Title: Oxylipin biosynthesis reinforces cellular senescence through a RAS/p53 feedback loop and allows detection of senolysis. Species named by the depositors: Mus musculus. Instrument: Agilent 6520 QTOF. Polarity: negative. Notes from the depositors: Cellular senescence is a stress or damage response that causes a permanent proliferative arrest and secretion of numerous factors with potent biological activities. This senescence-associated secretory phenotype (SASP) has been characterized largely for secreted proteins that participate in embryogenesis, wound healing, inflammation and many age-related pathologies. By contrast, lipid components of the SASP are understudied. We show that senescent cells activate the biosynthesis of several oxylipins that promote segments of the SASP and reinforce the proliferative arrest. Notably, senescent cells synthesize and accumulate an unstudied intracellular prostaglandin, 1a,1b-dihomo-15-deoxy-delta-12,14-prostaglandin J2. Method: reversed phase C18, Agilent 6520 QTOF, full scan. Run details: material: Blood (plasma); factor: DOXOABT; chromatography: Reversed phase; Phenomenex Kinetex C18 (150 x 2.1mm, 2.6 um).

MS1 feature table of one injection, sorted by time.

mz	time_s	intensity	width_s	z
1145.873	1825	1.6e3	13	-
748.648	1826	2.8e3	15	-
749.631	1826	2.7e3	9	-
284.931	1826	2.4e3	257	-
665.600	1826	2.2e3	6	-
792.677	1826	1.9e3	21	-
1077.837	1826	1.9e3	9	-
580.530	1826	1.8e3	9	-
943.769	1826	1.7e3	9	-
992.800	1826	1.3e3	16	-
493.451	1827	2.7e3	11	-
521.469	1827	2.5e3	10	-
817.690	1827	2.2e3	24	-
243.139	1827	1.8e3	11	-
673.594	1827	1.7e3	21	-
1112.966	1827	1.4e3	14	-
802.663	1827	1.4e3	12	-
225.180	1827	1.3e3	12	-
849.671	1828	3.3e3	40	-
821.662	1828	3.3e3	9	-
708.622	1828	3.0e3	19	-
895.686	1828	2.4e3	21	-
906.707	1828	2.4e3	23	-
836.428	1828	2.3e3	58	-
1063.808	1828	2.2e3	38	-
725.549	1828	2.2e3	18	-
241.142	1828	2.2e3	7	-
990.777	1828	2.1e3	18	-
525.391	1828	2.0e3	14	-
797.593	1828	1.9e3	10	-
1107.852	1828	1.9e3	30	-
798.397	1828	1.9e3	15	-
1133.811	1828	1.8e3	15	-
1004.792	1828	1.7e3	8	-
887.736	1829	1.9e3	15	-
874.717	1829	1.9e3	9	-
1020.790	1829	1.7e3	12	-
795.652	1829	1.6e3	12	-
790.674	1829	1.6e3	14	-
149.011	1829	1.6e3	25	-
1036.803	1829	1.6e3	15	-
1039.802	1829	1.4e3	12	-
1101.856	1829	1.4e3	9	-
1029.812	1829	1.4e3	18	-
962.779	1829	1.3e3	10	-
157.050	1830	2.6e3	30	-
123.080	1830	2.5e3	344	-
801.666	1830	2.0e3	13	-
165.089	1830	1.7e3	13	-
131.035	1830	1.4e3	29	-
606.552	1830	1.3e3	7	-
653.507	1831	3.3e3	13	-
819.681	1831	2.8e3	41	-
565.511	1831	2.8e3	12	-
623.512	1831	2.6e3	7	-
933.754	1831	2.5e3	14	-
826.627	1831	2.4e3	39	-
876.710	1831	2.4e3	19	-
720.632	1831	2.4e3	32	-
762.658	1831	2.3e3	7	-
957.745	1831	2.1e3	7	-
953.706	1831	2.0e3	20	-
939.695	1831	1.9e3	21	-
946.745	1831	1.6e3	13	-
1067.780	1831	1.6e3	14	-
153.055	1832	3.3e3	146	-
763.678	1832	2.9e3	12	-
921.725	1832	2.9e3	12	-
645.579	1832	2.9e3	31	-
295.225	1832	2.5e3	11	-
977.787	1832	2.1e3	22	-
509.431	1832	1.9e3	8	-
993.798	1832	1.9e3	34	-
810.667	1832	1.8e3	22	-
481.415	1832	1.8e3	14	-
1007.802	1832	1.6e3	18	-
1059.835	1832	1.6e3	19	-
159.073	1833	2.8e3	11	-
889.744	1833	2.6e3	20	-
209.115	1833	2.4e3	8	-
109.064	1833	2.3e3	206	-
181.154	1833	2.1e3	90	-
659.588	1833	2.0e3	16	-
973.791	1833	1.8e3	18	-
147.069	1833	1.8e3	10	-
876.729	1833	1.4e3	12	-
341.231	1833	1.4e3	7	-
767.566	1834	3.3e3	26	-
698.563	1834	3.2e3	58	-
437.419	1834	3.1e3	11	-
893.730	1834	3.0e3	30	-
991.776	1834	2.9e3	18	-
1005.797	1834	2.6e3	14	-
753.579	1834	2.5e3	9	-
961.771	1834	2.4e3	10	-
1037.782	1834	2.2e3	21	-
948.762	1834	2.1e3	8	-
1023.785	1834	2.1e3	21	-
581.487	1834	1.9e3	8	-
890.708	1834	1.9e3	12	-
967.707	1834	1.9e3	12	-
987.767	1834	1.8e3	4	-
734.645	1834	1.8e3	9	-
1087.829	1834	1.7e3	7	-
1059.814	1834	1.7e3	20	-
978.778	1834	1.6e3	6	-
1015.792	1834	1.6e3	6	-
927.688	1834	1.5e3	9	-
679.591	1835	2.8e3	10	-
707.601	1835	2.4e3	10	-
715.604	1835	2.3e3	45	-
184.178	1835	1.9e3	45	-
895.721	1835	1.7e3	16	-
945.774	1835	1.6e3	27	-
927.725	1835	1.5e3	9	-
732.635	1835	1.4e3	8	-
766.552	1835	1.4e3	18	-
929.745	1835	1.4e3	9	-
1073.849	1835	1.3e3	12	-
521.481	1836	2.4e3	13	-
705.615	1836	2.4e3	21	-
123.045	1836	2.2e3	288	-
607.524	1836	2.1e3	9	-
89.029	1836	2.1e3	61	-
963.769	1836	2.0e3	12	-
135.079	1836	1.7e3	22	-
878.746	1836	1.6e3	6	-
825.622	1837	2.9e3	10	-
879.708	1837	2.7e3	15	-
848.684	1837	2.7e3	42	-
750.546	1837	2.7e3	28	-
1009.760	1837	2.5e3	19	-
737.583	1837	2.5e3	27	-
931.757	1837	2.5e3	46	-
1021.794	1837	2.4e3	8	-
1047.806	1837	2.3e3	64	-
906.696	1837	2.3e3	13	-
595.487	1837	2.2e3	19	-
1025.768	1837	1.8e3	15	-
411.327	1837	1.7e3	7	-
1048.795	1837	1.5e3	12	-
902.726	1837	1.4e3	9	-
535.502	1838	2.6e3	6	-
859.723	1838	2.2e3	27	-
575.520	1838	2.1e3	28	-
326.307	1838	2.0e3	9	-
778.674	1838	1.9e3	17	-
1041.806	1838	1.4e3	19	-
871.688	1838	1.3e3	11	-
171.065	1839	3.0e3	15	-
719.618	1839	2.3e3	14	-
843.716	1839	1.5e3	15	-
606.556	1839	1.3e3	6	-
858.622	1840	3.3e3	85	-
989.776	1840	3.2e3	42	-
823.667	1840	2.9e3	10	-
965.735	1840	2.6e3	27	-
1075.845	1840	2.0e3	17	-
1105.859	1840	2.0e3	27	-
1121.865	1840	1.7e3	10	-
752.583	1840	1.7e3	15	-
1004.800	1840	1.6e3	23	-
1115.847	1840	1.3e3	12	-
479.440	1841	2.6e3	9	-
529.453	1841	1.9e3	31	-
1117.858	1841	1.8e3	13	-
167.139	1841	1.6e3	7	-
85.064	1842	2.9e3	327	-
803.695	1842	2.8e3	13	-
903.745	1842	2.4e3	20	-
762.679	1842	2.1e3	35	-
660.612	1842	2.0e3	36	-
845.710	1842	2.0e3	12	-
828.651	1842	1.9e3	39	-
173.080	1842	1.9e3	12	-
676.607	1842	1.7e3	9	-
790.681	1842	1.4e3	17	-
943.760	1842	1.3e3	8	-
947.747	1843	3.3e3	23	-
751.585	1843	3.1e3	18	-
821.657	1843	3.1e3	12	-
949.737	1843	2.8e3	16	-
733.613	1843	2.6e3	14	-
817.680	1843	2.5e3	12	-
735.605	1843	2.5e3	11	-
765.626	1843	2.5e3	8	-
778.659	1843	2.4e3	13	-
973.768	1843	2.2e3	12	-
1103.861	1843	2.1e3	30	-
1001.771	1843	2.1e3	9	-
666.592	1843	1.9e3	11	-
1065.799	1843	1.8e3	16	-
525.403	1843	1.8e3	4	-
595.500	1843	1.8e3	9	-
466.461	1843	1.7e3	32	-
992.804	1843	1.7e3	9	-
211.130	1844	2.9e3	9	-
321.177	1844	2.6e3	15	-
493.447	1844	2.6e3	10	-
495.273	1844	2.5e3	12	-
1055.889	1844	2.0e3	18	-
957.765	1844	1.6e3	14	-
706.614	1844	1.5e3	6	-
549.510	1845	3.2e3	5	1
657.438	1845	1.7e3	16	-
491.449	1845	1.6e3	11	-
621.489	1846	3.1e3	12	-
565.514	1846	3.1e3	28	-
965.743	1846	2.5e3	6	-
753.567	1846	2.4e3	8	-
859.667	1846	2.3e3	12	-
623.511	1846	2.3e3	9	-
1137.743	1846	2.2e3	6	-
892.738	1846	2.1e3	24	-
1031.801	1846	2.0e3	41	-
1091.838	1846	2.0e3	14	-
1079.822	1846	2.0e3	11	-
971.720	1846	1.9e3	9	-
1073.835	1846	1.8e3	18	-
775.673	1847	3.2e3	15	-
949.751	1847	2.4e3	15	-
877.747	1847	2.4e3	12	-
887.720	1847	1.9e3	12	-
185.114	1847	1.7e3	16	-
452.439	1847	1.6e3	9	-
748.405	1847	1.2e3	17	-
423.402	1848	3.3e3	11	-
195.132	1848	3.2e3	18	-
535.492	1848	2.6e3	11	-
847.711	1848	2.5e3	11	-
793.669	1848	2.4e3	14	-
227.198	1848	2.1e3	11	-
517.360	1848	1.8e3	7	-
495.406	1848	1.8e3	7	-
687.598	1848	1.6e3	15	-
327.233	1848	1.5e3	18	-
857.716	1848	1.3e3	9	-
409.393	1849	3.3e3	10	-
921.731	1849	3.1e3	14	-
851.676	1849	2.8e3	6	-
909.692	1849	2.3e3	24	-
780.384	1849	2.3e3	15	-
325.225	1849	2.3e3	6	-
200.123	1849	2.1e3	12	-
750.395	1849	2.0e3	12	-
1089.833	1849	1.9e3	16	-
890.744	1849	1.9e3	35	-
1008.772	1849	1.8e3	12	-
1107.834	1849	1.7e3	19	-
904.731	1849	1.7e3	11	-
1123.850	1849	1.6e3	10	-
635.589	1850	3.3e3	67	-
693.600	1850	2.7e3	13	-
493.454	1850	2.4e3	7	-
151.109	1850	2.1e3	97	-
83.015	1850	2.0e3	76	-
575.505	1850	1.8e3	15	-
714.609	1850	1.8e3	107	-
1021.809	1850	1.7e3	21	-
787.671	1851	2.2e3	41	-
827.661	1851	1.3e3	9	-
798.386	1852	3.2e3	21	-
608.247	1852	3.0e3	53	-
751.569	1852	2.9e3	7	-
849.695	1852	2.8e3	17	-
425.346	1852	2.7e3	9	-
664.605	1852	2.6e3	13	-
1049.805	1852	2.6e3	15	-
964.750	1852	2.6e3	11	-
979.760	1852	2.4e3	15	-
453.377	1852	2.4e3	11	-
1023.783	1852	2.2e3	9	-
1037.800	1852	2.0e3	10	-
594.529	1852	2.0e3	5	-
1093.834	1852	1.9e3	16	-
1117.847	1852	1.8e3	8	-
1027.792	1852	1.6e3	12	-
932.744	1852	1.5e3	14	-
999.744	1852	1.5e3	9	-
902.726	1852	1.4e3	6	-
917.749	1853	2.1e3	26	-
720.374	1853	1.7e3	36	-
549.511	1854	3.3e3	12	-
579.522	1854	3.2e3	9	-
799.666	1854	2.8e3	67	-
507.456	1854	2.3e3	6	-
185.081	1854	2.2e3	12	-
977.794	1854	1.8e3	9	-
1057.842	1854	1.4e3	11	-
603.514	1854	1.3e3	9	-
692.610	1855	2.8e3	33	-
923.721	1855	2.6e3	10	-
1037.779	1855	2.3e3	12	-
595.482	1855	2.3e3	8	-
951.728	1855	2.2e3	22	-
1045.816	1855	2.2e3	22	-
1051.799	1855	2.0e3	9	-
1067.775	1855	1.9e3	15	-
820.657	1855	1.8e3	12	-
1079.803	1855	1.8e3	8	-
541.385	1855	1.6e3	11	-
114.990	1856	2.5e3	8	-
293.207	1856	2.4e3	12	-
621.554	1856	2.1e3	8	-
779.655	1856	2.1e3	23	-
659.582	1856	2.0e3	24	-
537.467	1856	2.0e3	20	-
1101.847	1856	1.6e3	17	-
382.370	1856	1.5e3	14	-
862.728	1856	1.4e3	6	-
147.069	1856	1.2e3	9	-
535.499	1857	2.9e3	9	-
564.531	1857	2.4e3	31	-
151.074	1857	2.3e3	49	-
702.567	1857	2.3e3	45	-
165.124	1857	2.1e3	12	-
133.053	1857	1.9e3	6	-
491.452	1857	1.7e3	7	-
1045.835	1857	1.5e3	8	-
1035.780	1858	2.7e3	13	-
937.733	1858	2.5e3	9	-
874.699	1858	2.4e3	7	-
901.731	1858	2.2e3	14	-
964.763	1858	2.2e3	12	1
909.702	1858	2.1e3	9	-
625.476	1858	2.0e3	13	-
1063.806	1858	1.9e3	11	-
720.621	1858	1.9e3	16	-
1119.878	1858	1.8e3	24	-
1145.872	1858	1.8e3	18	-
1089.854	1858	1.7e3	21	-
1015.781	1858	1.6e3	9	-
1071.803	1858	1.5e3	21	-
1043.798	1858	1.3e3	6	-
819.687	1859	2.9e3	33	-
759.664	1859	2.5e3	24	-
789.662	1859	2.5e3	9	-
707.601	1859	2.3e3	24	-
829.667	1859	2.1e3	13	-
1055.885	1859	2.0e3	11	-
772.651	1859	2.0e3	79	-
466.455	1859	1.8e3	10	-
1131.871	1859	1.4e3	9	-
507.471	1860	2.9e3	10	-
139.108	1860	2.7e3	45	-
731.640	1860	2.4e3	11	-
887.742	1860	1.8e3	12	-
790.685	1860	1.4e3	10	-
1119.724	1861	3.4e3	52	1
919.732	1861	3.3e3	12	-
819.670	1861	3.3e3	11	-
721.596	1861	3.1e3	34	-
453.385	1861	3.1e3	6	-
893.715	1861	3.1e3	12	-
735.610	1861	2.8e3	8	-
692.337	1861	2.4e3	15	-
1009.763	1861	2.3e3	21	-
792.656	1861	2.1e3	10	-
1047.821	1861	2.1e3	30	-
808.675	1861	2.1e3	8	-
925.693	1861	1.9e3	30	-
934.758	1861	1.8e3	19	-
1061.839	1861	1.8e3	13	-
1022.801	1861	1.8e3	4	-
780.630	1861	1.7e3	9	-
692.599	1861	1.7e3	7	-
775.680	1862	3.3e3	24	-
167.071	1862	3.0e3	112	-
679.595	1862	2.6e3	18	-
605.538	1862	2.4e3	10	-
765.649	1862	2.3e3	6	-
167.102	1862	2.3e3	42	-
849.697	1862	2.1e3	22	-
183.066	1862	2.1e3	27	-
631.564	1862	1.7e3	7	-
904.746	1862	1.6e3	4	-
810.664	1862	1.5e3	29	-
617.540	1862	1.5e3	11	-
834.687	1862	1.5e3	8	-
791.679	1863	3.0e3	27	-
805.646	1863	2.7e3	9	-
703.612	1863	2.6e3	34	1
174.967	1863	1.9e3	18	-
135.079	1863	1.6e3	12	-
798.384	1864	3.1e3	12	-
907.722	1864	2.9e3	33	-
825.638	1864	2.8e3	19	-
933.761	1864	2.5e3	12	-
1003.806	1864	2.4e3	16	-
961.775	1864	2.3e3	10	-
878.741	1864	2.2e3	21	-
1017.790	1864	2.2e3	9	-
1063.822	1864	1.9e3	9	-
981.726	1864	1.9e3	18	-
1020.796	1864	1.8e3	21	-
1008.784	1864	1.6e3	12	-
648.599	1864	1.6e3	12	-
976.810	1864	1.5e3	6	-
736.606	1864	1.5e3	9	-
325.225	1865	2.6e3	12	-
